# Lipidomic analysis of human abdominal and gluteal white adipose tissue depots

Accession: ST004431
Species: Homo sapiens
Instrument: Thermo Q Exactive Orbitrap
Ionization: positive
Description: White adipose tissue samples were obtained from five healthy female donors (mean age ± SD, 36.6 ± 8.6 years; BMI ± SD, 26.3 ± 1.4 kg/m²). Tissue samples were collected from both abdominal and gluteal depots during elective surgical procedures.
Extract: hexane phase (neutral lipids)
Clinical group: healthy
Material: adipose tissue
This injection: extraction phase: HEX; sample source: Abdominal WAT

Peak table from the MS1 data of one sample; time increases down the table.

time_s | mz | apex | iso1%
16 | 634.454 | 3.1e4 | -
19 | 741.645 | 3.4e4 | -
21 | 683.368 | 3.5e4 | -
27 | 300.262 | 3.4e4 | -
27 | 358.260 | 3.3e4 | -
29 | 590.428 | 3.6e4 | -
29 | 624.945 | 3.5e4 | -
29 | 528.392 | 3.3e4 | -
32 | 549.382 | 3.7e4 | -
32 | 603.536 | 3.4e4 | -
32 | 818.577 | 3.4e4 | -
32 | 834.616 | 3.3e4 | -
45 | 316.212 | 7.3e5 | -
45 | 520.334 | 6.9e5 | -
45 | 564.360 | 3.9e5 | -
45 | 430.915 | 3.7e5 | -
45 | 362.927 | 3.4e5 | -
45 | 608.387 | 2.1e5 | -
45 | 652.414 | 1.6e5 | -
45 | 593.379 | 1.2e5 | -
48 | 261.112 | 1.6e6 | -
48 | 327.202 | 1.6e6 | -
48 | 284.207 | 1.4e6 | -
48 | 476.308 | 1.1e6 | -
48 | 284.188 | 1.9e5 | -
51 | 270.192 | 1.2e6 | -
51 | 342.213 | 1.1e6 | -
51 | 298.187 | 1.0e6 | -
51 | 286.127 | 1.0e6 | -
51 | 273.137 | 1.0e6 | -
51 | 386.239 | 8.2e5 | -
51 | 312.202 | 7.5e5 | -
51 | 328.234 | 5.3e5 | -
51 | 341.229 | 4.5e5 | -
51 | 356.229 | 4.1e5 | -
51 | 430.266 | 4.0e5 | -
51 | 400.255 | 2.9e5 | -
51 | 298.223 | 2.5e5 | -
51 | 300.279 | 1.7e5 | -
53 | 268.213 | 8.7e5 | -
53 | 252.218 | 7.2e5 | -
53 | 255.158 | 5.5e5 | -
53 | 273.168 | 5.3e5 | -
53 | 309.228 | 4.7e5 | -
53 | 372.260 | 2.1e5 | -
53 | 301.165 | 6.6e4 | -
56 | 299.111 | 5.2e5 | -
56 | 277.129 | 2.5e5 | -
56 | 310.223 | 9.6e4 | -
56 | 311.869 | 8.6e4 | -
59 | 262.238 | 1.7e6 | -
59 | 262.129 | 9.9e5 | -
59 | 342.301 | 1.0e5 | -
59 | 344.244 | 8.1e4 | -
59 | 251.165 | 8.0e4 | -
59 | 447.280 | 6.1e4 | -
59 | 374.255 | 5.0e4 | -
61 | 300.290 | 1.6e6 | 18
61 | 597.442 | 1.3e6 | 22
61 | 304.301 | 1.1e6 | 20
61 | 376.307 | 7.2e5 | -
61 | 371.163 | 6.5e5 | 22
61 | 357.148 | 6.4e5 | -
61 | 414.286 | 6.1e5 | -
61 | 343.296 | 5.1e5 | -
61 | 318.282 | 4.9e5 | -
61 | 460.271 | 4.7e5 | -
61 | 341.197 | 4.3e5 | -
61 | 311.186 | 4.1e5 | -
61 | 468.391 | 3.6e5 | 25
61 | 415.213 | 3.4e5 | -
61 | 371.328 | 3.3e5 | -
61 | 474.308 | 2.8e5 | -
61 | 432.239 | 2.8e5 | -
61 | 356.244 | 2.7e5 | -
61 | 504.321 | 2.2e5 | -
61 | 460.295 | 2.2e5 | -
61 | 267.123 | 2.2e5 | -
61 | 265.181 | 2.1e5 | -
61 | 288.254 | 2.1e5 | -
61 | 285.134 | 2.1e5 | -
61 | 319.285 | 2.0e5 | -
61 | 328.213 | 2.0e5 | -
61 | 295.191 | 1.9e5 | -
61 | 548.347 | 1.9e5 | -
61 | 337.201 | 1.8e5 | -
61 | 336.312 | 1.6e5 | -
61 | 416.268 | 1.6e5 | -
61 | 477.098 | 1.5e5 | -
61 | 332.280 | 1.3e5 | -
61 | 323.185 | 1.2e5 | -
61 | 255.196 | 1.2e5 | -
61 | 386.255 | 1.1e5 | -
61 | 362.291 | 1.1e5 | -
61 | 297.170 | 1.1e5 | -
61 | 358.223 | 1.0e5 | -
61 | 505.856 | 9.5e4 | -
61 | 295.154 | 8.2e4 | -
61 | 586.543 | 7.5e4 | -
61 | 279.196 | 7.4e4 | -
